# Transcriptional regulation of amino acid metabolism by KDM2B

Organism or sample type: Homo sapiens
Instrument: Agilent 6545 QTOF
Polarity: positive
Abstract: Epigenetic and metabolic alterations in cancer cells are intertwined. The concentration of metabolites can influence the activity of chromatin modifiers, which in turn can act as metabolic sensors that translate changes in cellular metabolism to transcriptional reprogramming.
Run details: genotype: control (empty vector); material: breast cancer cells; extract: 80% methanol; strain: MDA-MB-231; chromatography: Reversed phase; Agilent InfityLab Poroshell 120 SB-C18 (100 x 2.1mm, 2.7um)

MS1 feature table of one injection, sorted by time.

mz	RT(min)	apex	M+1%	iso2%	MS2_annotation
140.0372	1.23	2.6e6	-	-
326.0136	1.23	1.9e6	-	-
361.0587	1.23	1.7e6	-	-
148.0600	1.24	1.8e8	6	1	glutamic acid, C5H9NO4 [M+H]+
98.9844	1.24	1.1e8	-	-
162.1122	1.24	6.4e7	8	-	C7H16NO3+
170.0423	1.24	6.0e7	5	1
118.0863	1.24	2.3e7	5	-
290.0000	1.24	1.1e7	6	-
262.9064	1.24	9.5e6	-	-
323.0102	1.24	6.1e6	6	-
409.9591	1.24	4.2e6	-	-
240.9242	1.24	3.5e6	-	-
431.9410	1.24	3.4e6	-	-
131.0103	1.24	3.3e6	-	-
382.8646	1.24	3.2e6	-	-
383.1152	1.24	2.8e6	-	-
186.0159	1.24	2.4e6	-	-
339.0771	1.24	2.2e6	-	-
387.9778	1.24	2.0e6	-	-
453.9233	1.24	1.9e6	-	-
350.1050	1.24	1.8e6	-	-
278.8804	1.24	1.8e6	-	-
114.0663	1.25	1.8e7	-	-
309.1283	1.25	5.1e6	-	-
198.0967	1.25	4.3e6	7	-
158.9216	1.25	2.5e6	-	-
227.1245	1.25	2.2e6	-	-	C8H15N6O2+
265.1113	1.26	1.9e7	12	4
122.0713	1.26	1.8e6	-	-
129.0657	1.27	5.3e6	-	-
132.0767	1.29	2.4e8	4	-	C4H10N3O2+
146.1174	1.29	1.5e7	-	-	C7H16NO2+
263.1455	1.29	3.5e6	-	-
154.0585	1.29	2.6e6	-	-
127.0389	1.29	2.4e6	-	-
310.1126	1.30	5.3e6	13	-
332.0943	1.30	2.4e6	-	-
116.0708	1.32	6.9e8	6	-
231.1337	1.32	5.5e6	12	-	C10H19N2O4+
162.0759	1.32	5.3e6	-	-
244.0788	1.32	2.4e6	-	-
138.0524	1.33	2.4e7	5	-
179.0480	1.33	7.0e6	-	-	Cys-gly, C5H10N2O3S [M+H]+
160.0342	1.33	2.9e6	-	-
201.0299	1.33	2.8e6	-	-
161.0916	1.33	1.9e6	-	-
219.0970	1.35	2.4e6	-	-	C8H15N2O5+
674.0341	1.36	3.8e6	18	5
335.0944	1.36	2.9e6	11	-
90.9771	1.36	1.9e6	-	-
652.0518	1.38	7.1e6	19	4
630.0703	1.38	6.3e6	22	6
170.0960	1.38	2.5e6	-	-
608.0890	1.38	2.4e6	19	5
296.0462	1.39	3.1e6	8	32
220.0810	1.39	1.8e6	10	-
493.9824	1.40	1.9e6	-	-
324.0588	1.41	7.9e6	-	-
471.9997	1.41	7.5e6	10	2
145.0494	1.41	5.9e6	-	-	C6H9O4+
128.0705	1.41	5.2e6	-	-	C6H10NO2+
346.0398	1.41	2.6e6	-	-
276.1182	1.41	2.1e6	-	-	C10H18N3O6+
428.0362	1.42	6.4e7	12	2	C10H16N5O10P2+
450.0182	1.42	3.0e7	10	3	Adenosine 5'-diphosphate, C10H15N5O10P2 [M+Na]+
118.0863	1.42	2.0e7	-	-
193.0638	1.42	9.8e6	-	-
131.1178	1.42	7.7e6	-	-
277.1022	1.42	5.5e6	-	-	C10H17N2O7+
175.1075	1.42	4.7e6	-	-
198.0888	1.42	4.5e6	-	-	C8H17KNO2+
194.0477	1.42	4.1e6	-	-	C6H12NO4S+
101.0600	1.42	3.8e6	-	-	C5H9O2+
855.0641	1.42	3.3e6	31	-
185.1282	1.42	3.0e6	22	-
100.0760	1.42	2.8e6	-	-
877.0475	1.42	2.7e6	26	8
560.0788	1.42	2.2e6	17	-
173.0917	1.42	2.1e6	-	-
104.0708	1.42	2.1e6	-	-
369.2485	1.42	2.1e6	17	-
278.1230	1.43	5.6e6	11	-
508.0017	1.43	4.2e6	10	-
347.1554	1.43	3.1e6	-	-	C13H23N4O7+
229.1180	1.43	2.0e6	11	-
444.0302	1.44	7.3e6	11	3
466.0126	1.44	4.7e6	11	3
529.9851	1.44	3.4e6	12	3
192.0322	1.44	3.1e6	-	-	C6H10NO4S+
245.1127	1.44	2.9e6	12	-
157.0106	1.45	4.2e7	4	-
178.9923	1.45	9.8e6	-	-
325.0423	1.45	6.1e6	13	-
347.0245	1.45	4.8e6	11	-
160.1330	1.45	4.4e6	-	-	C8H18NO2+
242.6411	1.45	4.2e6	23	-
167.0923	1.45	3.5e6	7	-	C7H11N4O+
146.0809	1.45	2.8e6	-	-
487.1147	1.45	2.0e6	20	9
244.0923	1.47	2.6e6	-	-
141.0657	1.48	3.7e6	-	-
170.0422	1.49	1.1e7	6	-
106.0500	1.49	2.4e6	-	-
162.0757	1.52	1.0e7	-	-	Glutamic acid gamma methyl ester, C6H11NO4 [M+H]+
254.5883	1.52	5.9e6	16	-
361.1818	1.52	3.2e6	14	-	C13H25N6O6+
508.1701	1.52	2.9e6	22	-
204.1227	1.55	6.0e7	10	-	C9H18NO4+
233.1127	1.55	1.7e6	-	-
118.0862	1.56	5.4e8	5	-
348.0702	1.56	8.8e7	11	2
370.0510	1.56	1.6e7	11	2
140.0680	1.56	1.3e7	6	-
392.0337	1.56	3.2e6	12	-
695.1308	1.56	2.7e6	24	6	C20H29N10O14P2+
146.0809	1.56	2.2e6	-	-	C6H12NO3+
235.1641	1.56	1.9e6	12	-	C10H23N2O4+
338.1007	1.58	9.8e6	11	4
136.0615	1.58	6.0e6	-	-
360.0821	1.58	2.1e6	-	-
211.0682	1.59	3.4e6	-	-	C7H12N2O4 [M+Na]+
189.0866	1.60	6.4e6	-	-
364.0648	1.62	7.7e6	11	-
168.0651	1.62	2.8e6	-	-	C8H10NO3+
134.1174	1.62	1.8e6	-	-
112.0506	1.62	1.7e6	-	-
330.0723	1.63	2.2e7	10	4
686.0981	1.63	2.2e6	26	-
664.1160	1.64	3.8e7	21	6
332.5608	1.64	9.6e6	23	-
130.0860	1.64	5.6e6	-	-
637.1555	1.64	5.2e6	-	-
971.1970	1.65	6.5e6	42	16
233.0586	1.66	3.0e6	-	-	C8H13N2O4S+
308.0910	1.67	1.4e9	11	4
615.1733	1.67	9.4e7	25	10
922.2599	1.67	7.4e6	39	21
179.0481	1.67	6.3e6	-	-
276.1183	1.67	3.7e6	10	-	C10H18N3O6+
340.0802	1.67	3.6e6	10	-
306.1299	1.67	3.2e6	-	-
324.0857	1.67	2.0e6	-	-
102.1280	1.68	3.1e7	7	-	C6H16N+
290.0798	1.68	1.1e7	-	-
123.0553	1.69	1.5e7	7	1
280.1382	1.69	1.5e7	12	-	C11H22NO7+
254.5884	1.69	2.9e6	21	-
508.1701	1.69	2.5e6	20	-
262.1280	1.69	2.0e6	-	-
176.0548	1.71	6.6e6	7	-
150.0580	1.72	1.7e8	5	4
133.0317	1.72	2.4e7	-	-	C5H9O2S+
104.0530	1.72	6.9e6	-	-
166.0529	1.73	9.9e6	6	4	Methionine sulfoxide, C5H11NO3S [M+H]+
172.0397	1.74	2.3e6	-	-
219.0971	1.75	9.2e6	8	-	C8H15N2O5+
241.0785	1.75	2.0e6	10	-
148.0425	1.77	1.1e7	5	-
189.1229	1.77	1.7e6	8	-
210.0603	1.80	3.1e7	7	1	Citric acid, C6H8O7 [M+NH4]+
215.0155	1.80	1.1e7	7	1
193.0338	1.80	2.8e6	-	-	Citric acid, C6H8O7 [M+H]+
508.0016	1.80	2.5e6	12	-
129.0180	1.80	2.5e6	-	-
233.1125	1.80	2.0e6	-	-
509.1545	1.81	5.4e6	19	3
344.0900	1.81	2.3e6	14	-
255.0801	1.82	5.5e6	20	-
249.0895	1.82	3.1e6	-	-
170.0810	1.87	7.6e7	-	-	C8H12NO3+
470.1430	1.87	2.8e7	18	3
152.0703	1.87	3.9e6	7	-	C8H10NO2+
492.1240	1.87	2.0e6	19	3
174.1598	1.90	5.4e6	-	-
156.0763	1.90	1.7e6	-	-	C6H10N3O2+
274.0916	1.91	4.4e6	12	-	C11H16NO7+
424.1014	1.95	2.0e7	-	-
130.0497	1.96	3.0e8	6	1
259.0926	1.96	4.8e7	12	1	C10H15N2O6+
123.0553	1.96	3.9e7	7	-
152.0317	1.96	2.3e7	5	1
84.0449	1.96	1.5e7	5	-
281.0734	1.96	1.1e7	11	2
203.1024	1.96	3.2e6	-	-	C8H15N2O4+
147.0761	1.97	2.0e6	-	-
162.0759	2.02	3.5e6	7	-	C6H12NO4+
425.1048	2.02	3.1e6	-	-
380.1122	2.05	6.8e6	13	4
118.1227	2.07	1.8e6	-	-
228.0264	2.08	1.9e6	9	8
190.0707	2.09	1.1e8	7	1
307.0831	2.09	9.7e7	25	-
613.1595	2.09	3.8e7	24	9
219.1334	2.09	1.8e7	10	-
212.0526	2.09	1.5e7	8	-
401.1156	2.09	1.1e7	15	3
235.1284	2.09	9.5e6	11	1
172.0602	2.09	9.5e6	9	-	C7H10NO4+
308.0809	2.09	7.9e6	22	-
